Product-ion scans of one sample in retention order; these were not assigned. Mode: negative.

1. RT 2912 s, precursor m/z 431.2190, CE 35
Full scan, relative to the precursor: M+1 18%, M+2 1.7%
m/z  intensità
150.9818  1
152.9642  100
171.0488  6
311.1022  1

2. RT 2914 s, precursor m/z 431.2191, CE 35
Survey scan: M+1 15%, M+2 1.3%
m/z  intensità
150.9311  1
153.0058  100
171.0596  5

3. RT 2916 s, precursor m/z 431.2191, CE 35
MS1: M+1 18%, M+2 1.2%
m/z  intensità
150.9836  1
152.9747  100
171.0060  7

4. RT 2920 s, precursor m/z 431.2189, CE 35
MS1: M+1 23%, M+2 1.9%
m/z  intensità
151.0043  1
153.0040  100
170.9886  7
311.0892  1

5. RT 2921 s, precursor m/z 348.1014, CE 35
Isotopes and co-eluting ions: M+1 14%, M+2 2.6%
m/z  intensità
207.0506  100
304.0400  82

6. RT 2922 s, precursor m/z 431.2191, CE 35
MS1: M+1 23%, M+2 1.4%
m/z  intensità
151.0270  2
152.9999  100
171.0059  6

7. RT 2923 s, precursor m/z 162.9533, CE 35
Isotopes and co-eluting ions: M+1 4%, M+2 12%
m/z  intensità
101.0181  2
119.0120  5
124.9953  100
126.9964  87

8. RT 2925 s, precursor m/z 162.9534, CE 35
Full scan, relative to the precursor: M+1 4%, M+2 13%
m/z  intensità
119.1801  2
125.0040  100
127.0147  66

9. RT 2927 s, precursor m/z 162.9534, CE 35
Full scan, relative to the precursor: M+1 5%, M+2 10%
m/z  intensità
89.1223  2
125.0770  100
126.9799  97

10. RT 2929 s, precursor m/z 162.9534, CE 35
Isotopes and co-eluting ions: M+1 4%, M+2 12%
m/z  intensità
124.9812  100
127.0847  99
142.9852  2

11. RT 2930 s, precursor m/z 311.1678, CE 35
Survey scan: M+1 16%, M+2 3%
m/z  intensità
170.0081  4
182.9840  100
184.0895  7
197.1089  5
211.1603  1
225.0304  2
226.0916  3
239.1466  1
240.0808  2
247.2399  3

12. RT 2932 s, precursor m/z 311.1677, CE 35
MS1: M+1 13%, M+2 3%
m/z  intensità
170.0765  4
182.9991  100
184.0082  5
197.0593  5
211.0776  1
225.1248  2
226.1141  2
239.0541  1
240.1259  1
247.1787  3

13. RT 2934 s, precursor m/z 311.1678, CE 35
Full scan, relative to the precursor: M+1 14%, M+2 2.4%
m/z  intensità
170.0377  4
183.0313  100
184.1195  6
197.0624  4
211.1766  2
225.0541  3
226.0872  2
239.1847  1
240.0424  1
247.3038  3
253.9785  1

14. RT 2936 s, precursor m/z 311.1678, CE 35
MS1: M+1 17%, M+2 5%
m/z  intensità
170.0760  5
183.0081  100
184.1228  6
197.0970  5
211.1637  1
225.0528  3
226.1002  2
239.1433  1
240.0221  1
247.2816  4

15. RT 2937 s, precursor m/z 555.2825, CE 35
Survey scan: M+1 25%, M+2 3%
m/z  intensità
164.9276  6
183.0716  3
189.0867  1
207.0404  11
224.9935  100
243.0747  13
255.2221  14
299.1168  42
300.1259  1
317.1599  4

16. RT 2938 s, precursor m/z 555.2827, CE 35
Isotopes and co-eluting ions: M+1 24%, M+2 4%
m/z  intensità
165.0377  7
183.0947  4
189.1651  2
207.0823  9
225.0133  100
243.0700  9
255.2111  21
299.1116  50
317.0684  4

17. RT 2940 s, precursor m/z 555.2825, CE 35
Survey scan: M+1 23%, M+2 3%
m/z  intensità
165.0664  8
182.9525  3
189.0636  2
207.0430  10
225.0657  100
243.0351  12
255.2628  19
299.0283  46
317.0481  4

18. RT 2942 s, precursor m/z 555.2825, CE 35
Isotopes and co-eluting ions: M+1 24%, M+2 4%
m/z  intensità
165.0504  8
182.9695  3
189.0735  2
207.0330  12
224.9728  100
226.0746  2
243.0692  12
255.3228  21
299.1258  47
300.0424  1
317.1780  2

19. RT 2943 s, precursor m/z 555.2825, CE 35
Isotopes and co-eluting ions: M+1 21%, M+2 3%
m/z  intensità
165.1122  8
183.0105  2
189.1790  1
207.0784  9
224.9841  100
226.1428  2
243.0983  11
255.3112  17
299.0425  42
317.0561  4

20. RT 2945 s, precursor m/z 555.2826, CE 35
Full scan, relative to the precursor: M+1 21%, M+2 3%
m/z  intensità
165.0514  8
183.0844  3
207.0633  9
225.0713  100
226.0134  1
243.1095  10
255.2919  25
299.1512  45
317.0712  4

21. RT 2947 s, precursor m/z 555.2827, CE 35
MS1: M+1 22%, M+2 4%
m/z  intensità
165.0758  8
183.0576  4
189.0311  1
206.9825  9
224.9804  100
225.9707  1
243.0247  11
255.2215  20
299.0221  40
317.1110  4

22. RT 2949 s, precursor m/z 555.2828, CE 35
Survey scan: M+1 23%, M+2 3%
m/z  intensità
164.9465  6
183.0867  4
207.0533  11
224.9984  100
226.1572  1
243.0646  13
299.0247  42
317.1258  5

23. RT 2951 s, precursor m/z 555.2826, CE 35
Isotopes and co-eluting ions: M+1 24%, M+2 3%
m/z  intensità
165.0593  9
182.9628  3
207.0591  10
225.0718  100
226.0575  2
243.1337  8
255.2721  24
299.0624  41
299.8465  1
317.0884  5

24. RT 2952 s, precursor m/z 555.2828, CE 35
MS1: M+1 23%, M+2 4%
m/z  intensità
164.9978  8
183.1049  4
207.0805  10
224.9926  100
225.9850  2
243.0581  14
255.2097  17
299.0418  38
317.0369  4

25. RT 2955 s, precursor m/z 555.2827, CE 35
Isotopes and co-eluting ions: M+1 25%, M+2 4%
m/z  intensità
165.0166  8
179.0344  1
183.0777  3
207.0764  14
225.0046  100
226.1876  2
242.9585  11
255.3199  21
299.0628  45
317.1144  4

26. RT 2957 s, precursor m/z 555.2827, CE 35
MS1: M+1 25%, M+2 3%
m/z  intensità
165.0164  7
183.0228  4
207.0425  10
224.9907  100
226.1436  1
243.0071  14
255.3157  23
256.3011  1
299.1216  52
317.1052  6

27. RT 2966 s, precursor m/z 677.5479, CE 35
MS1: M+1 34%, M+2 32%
m/z  intensità
347.2236  65
454.1185  96
515.2069  50
563.3637  29
612.8239  32
615.6587  38
617.3439  40
633.9429  83
640.9197  38
641.5207  100
645.1999  59
659.4480  38
662.4660  41

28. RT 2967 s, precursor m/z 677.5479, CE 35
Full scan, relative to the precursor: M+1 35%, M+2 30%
m/z  intensità
311.3865  26
327.7321  52
335.9949  100
549.6342  24
581.3720  22
597.3965  30
599.1384  22
600.4682  96
617.1752  32
631.8974  43
632.7215  39
639.4034  30
641.5505  26
644.9697  67
649.3710  18
659.5718  80

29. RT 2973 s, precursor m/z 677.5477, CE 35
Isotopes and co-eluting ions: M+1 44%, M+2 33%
m/z  intensità
255.1386  23
311.2169  16
368.9915  44
455.0462  29
465.4814  11
547.3023  35
577.6436  41
579.4022  18
592.9619  18
605.3580  100
613.1763  36
615.2003  18
632.8012  51
641.5538  92
644.8743  53
658.9193  15

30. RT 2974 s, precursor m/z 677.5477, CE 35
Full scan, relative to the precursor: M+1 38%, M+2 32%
m/z  intensità
422.0276  68
441.2281  56
493.5488  51
600.4096  92
617.9424  55
631.1705  68
657.2252  100

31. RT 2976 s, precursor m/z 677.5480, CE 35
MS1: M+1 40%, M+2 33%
m/z  intensità
256.2411  31
325.1110  50
339.3412  46
391.4603  62
454.1241  35
455.3291  96
549.2966  46
592.7529  84
601.0236  43
603.4292  100
643.3964  81
645.2642  100
656.9836  81
658.5253  46

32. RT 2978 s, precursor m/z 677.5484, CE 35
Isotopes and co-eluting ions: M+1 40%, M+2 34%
m/z  intensità
306.0389  15
433.1376  22
474.5489  15
485.7416  13
515.3896  30
532.4328  28
591.7476  29
600.2803  58
631.0452  25
632.7017  29
640.7697  27
645.3017  46
659.2979  100

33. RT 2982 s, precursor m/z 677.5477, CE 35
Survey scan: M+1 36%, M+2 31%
m/z  intensità
281.2526  38
293.1814  33
457.4316  33
458.3196  47
529.6000  33
532.6575  73
575.1102  38
593.0455  100
600.3334  54
617.8938  35
619.0751  30
633.4924  38
641.5144  74
657.5433  33
658.9700  41
659.8591  41

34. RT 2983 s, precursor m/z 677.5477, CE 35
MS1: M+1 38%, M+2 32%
m/z  intensità
300.0769  29
326.2162  20
585.5729  59
600.5539  41
612.7328  23
615.7144  20
623.6781  29
631.2294  100
633.4461  78
641.4627  61
645.2110  11
657.2307  20
659.3548  53

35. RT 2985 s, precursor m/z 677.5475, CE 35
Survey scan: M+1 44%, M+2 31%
m/z  intensità
304.1724  20
307.0085  43
311.2133  36
365.1732  38
420.9532  25
457.0529  27
465.3543  38
587.4797  38
592.9095  48
600.5052  100
603.1987  18
623.6224  31
632.5512  25
633.8299  27
641.7643  89
645.2042  25
658.4967  80
659.1993  42

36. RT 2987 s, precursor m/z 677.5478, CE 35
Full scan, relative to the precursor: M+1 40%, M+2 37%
m/z  intensità
309.2924  24
433.3968  50
439.7765  42
463.2100  29
571.1469  47
581.6754  29
588.6889  39
592.9894  26
600.5086  100
612.9975  67
619.4822  37
631.6990  32
641.6946  40
658.8463  77
660.0433  32

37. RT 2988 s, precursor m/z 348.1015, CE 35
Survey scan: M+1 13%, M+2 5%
m/z  intensità
207.0443  100
304.0380  83

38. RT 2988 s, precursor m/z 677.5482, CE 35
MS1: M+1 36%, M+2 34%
m/z  intensità
311.1576  32
325.0941  41
328.1570  58
613.3463  32
641.8724  47
645.3835  34
660.4129  100

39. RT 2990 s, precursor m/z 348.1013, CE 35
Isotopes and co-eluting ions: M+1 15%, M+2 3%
m/z  intensità
207.0125  100
270.1594  2
304.0527  89

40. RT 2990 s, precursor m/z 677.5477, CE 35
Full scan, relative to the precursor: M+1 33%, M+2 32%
m/z  intensità
263.3126  20
381.2666  21
435.1011  20
451.3338  48
513.2801  15
593.0526  64
600.4816  73
612.8211  21
632.7505  17
641.9235  53
645.1714  31
657.4907  27
659.7928  100

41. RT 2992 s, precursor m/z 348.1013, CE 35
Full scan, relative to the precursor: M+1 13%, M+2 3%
m/z  intensità
207.0299  100
304.0715  84

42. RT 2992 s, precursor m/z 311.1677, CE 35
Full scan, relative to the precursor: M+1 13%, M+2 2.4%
m/z  intensità
170.0549  5
183.0137  100
184.1044  5
197.0866  2
198.1143  11
225.1835  2
239.1586  3
247.3101  4
253.1501  2

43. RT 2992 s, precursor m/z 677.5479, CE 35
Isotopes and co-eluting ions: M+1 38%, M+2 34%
m/z  intensità
243.0690  30
250.9653  43
291.2232  46
311.3173  62
393.4501  32
440.9852  23
592.6503  13
600.3596  55
613.2056  23
617.9136  43
623.2618  32
631.7590  32
641.6916  79
645.4509  100
659.0344  58

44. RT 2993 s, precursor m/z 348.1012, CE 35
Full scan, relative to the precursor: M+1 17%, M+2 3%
m/z  intensità
207.0380  100
270.0718  1
304.0249  81

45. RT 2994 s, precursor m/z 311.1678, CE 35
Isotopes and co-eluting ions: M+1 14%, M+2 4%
m/z  intensità
170.1578  4
182.9934  100
184.1333  4
197.1790  2
198.0222  13
225.0387  1
239.0605  3
247.2395  4
253.1423  1

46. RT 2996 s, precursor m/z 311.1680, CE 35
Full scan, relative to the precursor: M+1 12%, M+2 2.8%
m/z  intensità
170.1310  4
183.0390  100
184.1363  4
197.0859  2
198.0507  13
225.1544  1
239.1623  3
247.1846  4
253.0883  1

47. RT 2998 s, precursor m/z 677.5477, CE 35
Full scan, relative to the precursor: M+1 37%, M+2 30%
m/z  intensità
311.0103  16
457.0998  46
463.0554  20
528.0755  49
580.9868  23
593.3271  22
600.0770  39
612.8834  38
616.8580  34
641.1734  53
641.8864  46
645.3522  22
658.4315  39
659.3629  100

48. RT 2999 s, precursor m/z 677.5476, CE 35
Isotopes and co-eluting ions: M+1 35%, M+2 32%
m/z  intensità
223.0066  23
263.3013  29
277.2440  21
393.2649  25
412.0538  45
431.0443  27
433.3927  52
464.9697  29
478.8361  25
600.4476  40
612.8777  100
633.4363  23
641.3714  16
642.0447  35
659.0273  91
659.8504  40

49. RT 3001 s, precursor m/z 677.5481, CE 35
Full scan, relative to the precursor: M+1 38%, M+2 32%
m/z  intensità
311.2201  23
328.1646  18
347.0989  13
455.2018  38
489.8083  17
491.4913  15
522.7191  17
580.4353  19
612.8216  66
617.2668  17
641.6603  100
659.6541  16

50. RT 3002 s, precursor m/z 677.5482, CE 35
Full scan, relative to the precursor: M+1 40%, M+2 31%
m/z  intensità
291.2006  42
328.3115  21
412.0232  30
439.0358  14
455.4464  59
457.3177  66
540.4521  19
562.0932  30
563.6761  45
589.7703  40
592.6625  48
615.7417  31
639.1210  29
641.6015  92
645.2859  100
656.8597  27
659.5787  24

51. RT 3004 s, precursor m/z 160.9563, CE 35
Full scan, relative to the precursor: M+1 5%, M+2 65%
m/z  intensità
125.0232  100

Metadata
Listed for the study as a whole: Jatropha curcas, blank sample
Acquired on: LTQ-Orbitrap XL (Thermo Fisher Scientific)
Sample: isolate: KDRI2022_SE15_JC0002; organism: Jatropha curcas; tissue: fruit
Dataset: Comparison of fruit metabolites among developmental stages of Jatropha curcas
